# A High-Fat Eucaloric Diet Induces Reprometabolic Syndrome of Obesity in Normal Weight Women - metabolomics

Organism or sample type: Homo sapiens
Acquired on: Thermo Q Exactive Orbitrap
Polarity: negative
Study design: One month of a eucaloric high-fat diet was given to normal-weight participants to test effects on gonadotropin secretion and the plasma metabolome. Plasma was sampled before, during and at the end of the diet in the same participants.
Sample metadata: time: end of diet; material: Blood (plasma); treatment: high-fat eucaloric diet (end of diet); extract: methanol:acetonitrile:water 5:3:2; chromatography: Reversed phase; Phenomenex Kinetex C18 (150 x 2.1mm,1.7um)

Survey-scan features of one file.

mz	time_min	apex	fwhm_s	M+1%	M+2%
177.041	2.99	1.8e5	3	-	-
226.073	2.99	1.7e5	3	-	-
240.089	2.99	1.6e5	4	-	-
141.019	2.99	1.6e5	4	-	-
217.073	2.99	1.2e5	12	-	-
284.127	2.99	1.1e5	3	-	-
230.068	2.99	1.1e5	4	-	-
295.143	2.99	1.0e5	3	-	-
182.950	2.99	9.6e4	9	-	-
71.012	2.99	8.6e4	3	-	-
121.039	2.99	5.5e5	4	-	-
216.089	2.99	5.4e5	4	-	-
119.035	2.99	5.4e5	2	-	-
214.073	2.99	5.0e5	3	-	-
160.051	2.99	4.9e5	3	-	-
229.084	2.99	4.8e5	3	-	-
119.060	2.99	4.8e5	3	-	-
228.089	2.99	4.7e5	3	-	-
158.071	2.99	4.4e5	4	-	-
201.078	2.99	4.3e5	3	-	-
238.084	2.99	4.2e5	3	-	-
251.105	2.99	4.2e5	3	-	-
559.471	2.99	4.2e5	2	34	-
224.094	2.99	4.1e5	4	-	-
240.100	2.99	3.9e5	4	-	-
215.105	2.99	3.9e5	3	-	-
228.100	2.99	3.9e5	3	-	-
176.093	2.99	3.8e5	4	-	-
182.047	2.99	3.8e5	2	-	-
149.082	2.99	3.7e5	4	-	-
94.003	2.99	3.7e5	3	-	-
125.034	2.99	3.7e5	9	-	-
164.082	2.99	3.7e5	2	-	-
191.093	2.99	3.6e5	3	-	-
203.093	2.99	3.6e5	5	-	-
305.127	2.99	3.5e5	3	-	-
214.110	2.99	3.5e5	3	-	-
178.061	2.99	3.4e5	8	-	-
279.111	2.99	3.4e5	3	-	-
197.058	2.99	3.3e5	2	-	-
280.132	2.99	3.3e5	2	-	-
176.057	2.99	3.2e5	2	-	-
115.029	2.99	3.2e5	5	-	-
140.045	2.99	3.1e5	9	-	-
269.116	2.99	3.1e5	2	-	-
254.116	2.99	3.0e5	5	-	-
241.084	2.99	2.9e5	3	-	-
187.098	2.99	2.8e5	3	-	-
166.061	2.99	2.7e5	3	-	-
276.101	2.99	2.6e5	2	-	-
241.121	2.99	2.5e5	4	-	-
93.044	2.99	2.5e5	12	-	-
326.188	2.99	2.4e5	10	-	-
257.116	2.99	2.4e5	5	-	-
291.111	2.99	2.4e5	6	-	-
293.127	2.99	2.3e5	7	-	-
193.073	2.99	2.3e5	3	-	-
242.105	2.99	2.3e5	4	-	-
185.057	2.99	2.3e5	3	-	-
292.132	2.99	2.2e5	4	-	-
179.057	2.99	2.2e5	8	-	-
231.100	2.99	2.1e5	4	-	-
139.050	2.99	2.1e5	9	-	-
267.111	2.99	2.0e5	3	-	-
282.111	2.99	1.9e5	4	-	-
307.143	2.99	1.9e5	4	-	-
129.045	2.99	1.8e5	9	-	-
199.098	2.99	1.8e5	9	-	-
268.132	2.99	1.8e5	5	-	-
180.077	2.99	1.8e5	11	-	-
154.061	2.99	1.8e5	22	-	-
84.019	2.99	1.8e5	6	-	-
270.112	2.99	1.7e5	4	-	-
253.084	2.99	1.7e5	3	-	-
131.060	2.99	1.7e5	7	-	-
218.068	2.99	1.6e5	4	-	-
232.084	2.99	1.6e5	12	-	-
192.077	2.99	1.6e5	14	-	-
179.093	2.99	1.5e5	6	-	-
246.099	2.99	1.5e5	5	-	-
290.116	2.99	1.5e5	3	-	-
178.073	2.99	1.5e5	22	-	-
317.127	2.99	1.5e5	4	-	-
265.121	2.99	1.5e5	5	-	-
190.062	2.99	1.4e5	16	-	-
203.068	2.99	1.4e5	4	-	-
253.096	2.99	1.4e5	5	-	-
245.116	2.99	1.4e5	8	-	-
263.105	2.99	1.4e5	8	-	-
77.013	2.99	1.3e5	9	-	-
94.028	2.99	1.2e5	4	-	-
212.057	2.99	1.2e5	4	-	-
206.068	2.99	1.2e5	4	-	-
203.104	2.99	1.1e5	26	-	-
320.138	2.99	8.6e4	3	-	-
66.942	3.00	1.7e5	2	-	-
400.297	3.01	3.5e5	3	-	-
226.109	3.01	2.8e5	5	-	-
346.286	3.01	2.7e5	3	-	-
379.297	3.01	2.5e5	4	-	-
418.308	3.01	2.2e5	3	-	-
393.312	3.01	2.1e5	4	-	-
365.281	3.01	2.0e5	4	-	-
415.308	3.01	1.6e5	4	-	-
71.012	3.01	1.0e5	19	-	-
70.563	3.02	1.9e5	3	-	-
319.223	3.02	1.7e5	2	-	-
171.102	3.02	1.6e5	3	-	-
551.363	3.02	1.2e5	11	-	-
297.244	3.02	1.1e5	2	-	-
378.293	3.02	1.0e5	11	-	-
381.174	3.02	4.6e5	2	-	-
297.153	3.02	4.2e5	19	-	-
363.252	3.02	3.9e5	4	-	-
68.062	3.02	2.9e5	2	-	-
443.357	3.02	2.7e5	3	-	-
67.949	3.02	2.5e5	2	-	-
242.176	3.02	1.4e5	3	-	-
473.364	3.02	1.4e5	5	-	-
815.608	3.02	1.3e5	2	-	-
381.276	3.02	1.3e5	2	-	-
717.528	3.02	1.3e5	10	-	-
449.295	3.02	1.2e5	9	-	-
791.544	3.02	1.1e5	4	-	-
639.576	3.02	1.1e5	2	-	-
349.237	3.03	4.4e5	4	29	-
833.619	3.03	4.1e5	2	71	-
751.549	3.03	4.0e5	8	31	-
116.923	3.03	4.0e5	4	-	-
886.554	3.03	2.7e5	9	-	-
521.334	3.03	2.7e5	2	-	-
743.544	3.03	2.2e5	5	-	-
689.521	3.03	2.1e5	3	-	-
794.571	3.03	2.1e5	3	-	-
449.364	3.03	1.8e5	4	-	-
366.268	3.03	1.8e5	3	-	-
792.553	3.03	1.5e5	6	-	-
194.049	3.03	1.4e5	4	-	-
117.931	3.03	1.3e5	5	-	-
392.284	3.03	1.3e5	2	-	-
157.122	3.03	1.2e5	9	-	-
926.656	3.03	1.1e5	2	-	-
293.179	3.03	1.1e5	3	-	-
324.255	3.03	1.0e5	2	-	-
116.893	3.03	1.0e5	30	-	-
509.362	3.03	9.4e4	4	-	-
835.533	3.03	9.1e4	4	-	-
116.931	3.03	3.1e5	15	-	-
421.167	3.03	1.1e5	3	-	-
115.039	3.03	1.0e5	13	-	-
241.217	3.03	8.7e4	17	-	-
185.027	3.03	8.0e4	9	-	-
339.200	3.04	5.4e5	29	-	-
180.033	3.04	3.0e5	17	-	-
115.075	3.04	1.1e5	4	-	-
116.934	3.04	1.0e5	14	-	-
116.962	3.04	1.0e5	20	-	-
536.381	3.04	7.3e4	2	-	-
94.979	3.06	1.1e5	15	-	-
468.289	3.06	9.7e4	2	-	-
100.003	3.06	8.2e4	2	-	-
160.935	3.06	7.5e4	7	-	-
119.035	3.06	4.0e5	8	-	-
116.923	3.06	3.6e5	3	-	-
127.000	3.06	2.7e5	24	-	-
135.944	3.06	2.1e5	39	-	-
101.034	3.06	1.0e5	5	-	-
862.554	3.06	8.1e4	3	-	-
126.066	3.06	6.0e4	2	-	-
329.288	3.07	1.8e5	9	-	-
389.336	3.07	1.6e5	11	-	-
867.596	3.07	1.5e5	8	-	-
850.561	3.07	9.2e4	7	-	-
828.568	3.07	9.0e4	7	-	-
853.580	3.07	8.1e4	7	-	-
213.097	3.07	5.8e4	3	-	-
611.384	3.07	3.1e5	19	-	-
267.233	3.07	2.4e5	2	-	-
637.560	3.07	1.5e5	3	-	-
201.957	3.07	1.0e5	14	-	-
864.576	3.08	1.2e5	11	81	-
145.014	3.08	1.2e5	4	-	-
418.344	3.08	6.4e4	2	-	-
827.565	3.08	2.6e5	9	-	-
594.376	3.08	1.2e5	12	-	-
792.552	3.08	8.9e4	3	-	-
106.036	3.09	4.0e5	6	-	-
189.097	3.09	1.1e5	3	-	-
167.020	3.09	8.4e4	2	-	-
185.070	3.09	8.3e4	3	-	-
76.987	3.09	8.0e4	7	-	-
176.065	3.09	7.7e4	2	-	-
238.110	3.09	7.4e4	3	-	-
175.025	3.09	7.4e4	2	-	-
262.085	3.09	7.2e4	3	-	-
128.024	3.09	6.9e4	2	-	-
112.984	3.10	2.5e5	26	-	-
842.583	3.10	1.8e5	8	-	-
579.358	3.10	1.7e5	11	-	-
473.385	3.10	1.6e5	12	35	-
479.375	3.10	1.6e5	2	-	-
779.573	3.10	1.4e5	13	-	-
389.331	3.10	1.1e5	4	-	-
657.336	3.10	9.2e4	12	-	-
73.028	3.10	8.6e4	5	-	-
392.284	3.10	8.3e4	4	-	-
238.093	3.10	8.1e4	2	-	-
866.592	3.10	2.7e5	10	-	-
852.577	3.10	1.5e5	13	-	-
299.099	3.10	1.3e5	8	-	-
389.289	3.10	1.0e5	7	-	-
451.325	3.10	8.7e4	9	-	-
239.060	3.10	8.4e4	5	-	-
389.276	3.10	8.2e4	8	-	-
97.328	3.10	6.9e4	9	-	-
533.352	3.11	4.8e5	13	41	-
116.923	3.11	3.8e5	9	-	-
116.923	3.11	3.5e5	14	-	-
239.077	3.11	2.5e5	13	-	-
701.595	3.11	2.3e5	12	-	-
362.286	3.11	1.8e5	12	-	-
612.386	3.11	1.7e5	14	51	-
687.579	3.11	1.7e5	12	-	-
389.283	3.11	1.6e5	10	-	-
340.204	3.11	1.5e5	12	-	-
134.893	3.11	1.4e5	9	-	-
265.121	3.11	1.4e5	20	-	-
453.271	3.11	1.3e5	13	-	-
227.202	3.11	1.3e5	18	-	-
192.088	3.11	1.2e5	12	-	-
133.943	3.11	1.2e5	6	-	-
612.332	3.11	1.2e5	11	-	-
140.985	3.11	1.2e5	18	-	-
207.088	3.11	1.1e5	17	-	-
151.070	3.11	1.1e5	6	-	-
580.361	3.11	1.1e5	10	-	-
140.939	3.11	1.1e5	8	-	-
375.269	3.11	1.0e5	4	-	-
835.533	3.11	1.0e5	3	-	-
365.219	3.11	9.5e4	5	-	-
535.407	3.11	9.1e4	9	-	-
206.076	3.11	8.8e4	14	-	-
147.074	3.11	8.6e4	3	-	-
672.353	3.11	8.6e4	3	-	-
206.068	3.11	8.5e4	4	-	-
293.180	3.11	8.3e4	6	-	-
256.132	3.11	8.2e4	3	-	-
296.127	3.11	8.0e4	4	-	-
701.541	3.11	7.9e4	3	-	-
259.095	3.11	7.7e4	3	-	-
418.344	3.11	7.4e4	3	-	-
273.111	3.11	7.2e4	3	-	-
351.203	3.11	6.9e4	4	-	-
493.390	3.12	1.2e5	9	-	-
115.075	3.12	8.0e4	4	-	-
780.574	3.12	5.3e4	3	-	-
100.003	3.13	7.0e4	2	-	-
116.034	3.13	6.8e4	3	-	-
617.483	3.13	6.2e4	7	-	-
285.083	3.13	1.0e5	25	-	-
539.432	3.14	2.7e5	2	34	-
599.545	3.14	2.5e5	2	34	-
598.371	3.14	1.1e5	25	-	-
117.931	3.14	1.0e5	7	-	-
117.932	3.14	9.7e4	7	-	-
862.554	3.14	8.3e4	3	-	-
258.100	3.14	8.2e4	6	-	-
315.254	3.14	7.7e4	3	-	-
145.038	3.14	7.3e4	5	-	-
309.175	3.14	5.3e4	2	-	-
124.998	3.14	7.6e4	1	-	-
96.019	3.14	7.1e4	3	-	-
407.317	3.15	2.8e5	3	25	-
201.906	3.15	7.7e4	4	-	-
509.362	3.15	7.0e4	3	-	-
535.352	3.15	5.4e4	3	-	-
93.019	3.15	8.8e4	6	-	-
121.028	3.16	5.3e5	2	-	-
137.054	3.17	1.3e5	13	-	-
141.066	3.17	8.0e4	10	-	-
329.270	3.17	6.7e4	3	-	-
425.364	3.18	2.6e5	3	26	-
306.123	3.18	6.9e4	2	-	-
209.083	3.18	7.0e4	3	-	-
149.035	3.18	6.8e4	5	-	-
131.009	3.19	2.1e5	6	-	-
91.002	3.19	1.2e5	14	-	-
159.999	3.19	8.6e4	4	-	-
213.097	3.19	8.0e4	5	-	-
140.009	3.19	7.1e4	3	-	-
176.065	3.19	6.7e4	5	-	-
239.069	3.19	6.1e4	5	-	-
238.093	3.19	6.1e4	3	-	-
126.066	3.19	5.9e4	4	-	-
248.080	3.19	7.5e4	12	-	-
76.987	3.19	6.7e4	4	-	-
203.068	3.20	1.1e5	6	-	-
215.093	3.20	1.1e5	10	-	-
148.087	3.20	9.9e4	4	-	-
320.138	3.20	9.1e4	5	-	-
273.111	3.20	7.3e4	4	-	-
116.924	3.20	3.0e5	8	-	-
211.081	3.20	6.2e4	2	-	-
119.035	3.21	4.4e5	4	-	-
599.545	3.21	2.5e5	2	32	-
294.111	3.21	9.0e4	3	-	-
365.237	3.21	7.8e4	1	-	-
389.331	3.21	5.9e4	4	-	-
315.254	3.21	1.1e5	3	-	-
417.323	3.22	2.1e5	2	-	-
403.307	3.22	9.3e4	2	-	-
115.075	3.22	6.8e4	3	-	-
539.432	3.23	6.9e4	1	-	-
175.081	3.23	6.8e4	8	-	-
91.012	3.23	5.6e4	2	-	-
378.294	3.24	5.6e4	4	-	-
702.598	3.26	1.7e5	8	-	-
73.028	3.26	6.6e4	2	-	-
106.028	3.26	1.0e5	2	-	-
157.122	3.26	6.4e4	7	-	-
117.932	3.27	8.5e4	3	-	-
280.096	3.27	8.1e4	7	-	-
318.122	3.27	7.5e4	11	-	-
112.014	3.27	7.2e4	5	-	-
66.016	3.27	5.8e4	7	-	-
266.116	3.27	4.6e5	32	-	-
151.050	3.27	1.6e5	45	-	-
185.066	3.27	1.0e5	4	-	-
213.097	3.27	1.0e5	18	-	-
160.087	3.27	9.6e4	22	-	-
183.042	3.27	9.1e4	2	-	-
216.052	3.27	8.5e4	7	-	-
108.040	3.27	8.0e4	4	-	-
259.095	3.27	7.3e4	9	-	-
159.050	3.27	6.6e4	4	-	-
126.066	3.27	6.1e4	2	-	-
178.081	3.27	5.9e4	2	-	-
295.143	3.28	5.6e4	3	-	-
306.123	3.29	8.7e4	8	-	-
106.047	3.30	8.9e4	3	-	-
141.066	3.31	6.2e4	2	-	-
113.071	3.31	6.9e4	6	-	-
112.014	3.32	9.7e4	4	-	-
202.037	3.32	6.4e4	4	-	-
100.003	3.32	8.1e4	10	-	-
100.022	3.32	5.9e4	4	-	-
231.100	3.33	1.4e5	15	-	-
392.309	3.33	8.7e4	4	-	-
273.111	3.33	8.1e4	13	-	-
139.014	3.33	7.8e4	6	-	-
149.009	3.33	7.7e4	5	-	-
96.044	3.33	6.2e4	4	-	-
323.138	3.33	6.0e4	4	-	-
169.061	3.33	5.7e4	3	-	-
183.067	3.33	5.5e5	38	-	-
226.084	3.33	4.0e5	32	-	-
131.043	3.33	3.2e5	38	-	-
583.257	3.33	2.2e5	2	44	-
295.264	3.33	2.2e5	3	-	-
267.112	3.33	1.6e5	17	-	-
303.112	3.33	1.5e5	16	-	-
332.138	3.33	1.4e5	13	-	-
201.097	3.33	1.3e5	23	-	-
134.046	3.33	1.2e5	16	-	-
221.058	3.33	1.2e5	4	-	-
240.089	3.33	1.2e5	42	-	-
230.068	3.33	1.1e5	33	-	-
244.084	3.33	1.0e5	25	-	-
140.939	3.33	9.3e4	7	-	-
163.098	3.33	9.1e4	18	-	-
192.089	3.33	8.5e4	13	-	-
256.132	3.33	8.0e4	7	-	-
238.110	3.33	6.5e4	10	-	-
179.057	3.36	2.1e5	43	-	-
105.019	3.36	7.0e4	4	-	-
66.016	3.36	6.8e4	5	-	-
111.038	3.36	6.1e4	2	-	-
866.592	3.37	8.0e4	5	-	-
176.065	3.37	6.9e4	7	-	-
71.012	3.37	6.6e4	6	-	-
113.071	3.37	5.7e4	4	-	-
254.080	3.38	6.8e4	2	-	-
140.985	3.38	6.9e4	3	-	-
593.479	3.39	1.7e5	5	39	-
133.944	3.39	6.4e4	3	-	-
535.409	3.39	5.1e4	3	-	-
205.966	3.39	5.1e4	3	-	-
106.028	3.39	9.2e4	8	-	-
106.051	3.39	7.6e4	4	-	-
117.931	3.39	5.8e4	2	-	-
318.122	3.40	9.2e4	25	-	-
105.019	3.40	6.2e4	2	-	-
92.013	3.40	6.2e4	2	-	-
292.132	3.41	1.2e5	43	-	-
106.036	3.42	3.6e5	10	-	-
307.143	3.42	1.2e5	36	-	-
148.087	3.42	6.0e4	3	-	-
148.025	3.43	1.3e5	8	-	-
253.104	3.43	1.1e5	43	-	-
161.010	3.43	8.0e4	10	-	-
